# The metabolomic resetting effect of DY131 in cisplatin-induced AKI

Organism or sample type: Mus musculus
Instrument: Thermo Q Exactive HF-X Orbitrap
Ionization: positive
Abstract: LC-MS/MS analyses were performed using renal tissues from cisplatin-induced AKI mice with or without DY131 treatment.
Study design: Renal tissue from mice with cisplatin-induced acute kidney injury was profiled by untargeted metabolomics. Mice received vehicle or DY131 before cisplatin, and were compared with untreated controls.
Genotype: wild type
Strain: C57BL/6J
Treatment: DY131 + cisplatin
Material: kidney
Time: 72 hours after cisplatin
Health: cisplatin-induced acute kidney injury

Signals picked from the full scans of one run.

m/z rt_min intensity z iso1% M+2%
169.1 0.10 1.8e5 - - -
222.1 0.10 3.1e4 - - -
113.0 0.12 9.8e4 - - -
196.2 0.12 7.6e3 - - -
230.1 0.15 6.9e3 - - -
71.1 0.16 6.2e3 - - -
183.1 0.18 1.0e4 - - -
169.1 0.20 1.5e5 - - -
113.0 0.20 9.2e4 - - -
197.1 0.20 1.4e4 - - -
184.1 0.20 1.3e4 - - -
242.2 0.20 9.0e3 - - -
238.2 0.21 2.0e4 - - -
208.2 0.24 1.8e5 - - -
254.2 0.24 8.2e3 - - -
260.2 0.24 8.1e3 - - -
216.1 0.24 6.9e3 - - -
612.2 0.26 8.0e3 - - -
295.1 0.26 6.3e3 - - -
142.1 0.28 7.6e4 - - -
182.1 0.28 1.4e4 - - -
137.0 0.29 2.2e5 - - -
208.2 0.29 2.0e5 - - -
194.2 0.29 1.4e5 - - -
124.1 0.29 1.2e5 - - -
113.0 0.29 1.1e5 - - -
236.1 0.29 2.1e4 - - -
189.1 0.29 9.3e3 - - -
242.2 0.31 1.0e4 - - -
82.1 0.31 8.9e3 - - -
71.0 0.32 7.5e3 - - -
251.2 0.32 5.3e3 - - -
225.2 0.34 1.2e4 - - -
184.2 0.34 1.2e4 - - -
142.1 0.36 7.5e4 - - -
113.0 0.37 9.6e4 - - -
85.1 0.37 8.4e4 - - -
429.4 0.39 3.1e5 1 29 -
694.1 0.39 1.5e5 1 49 -
447.4 0.39 4.4e4 - - -
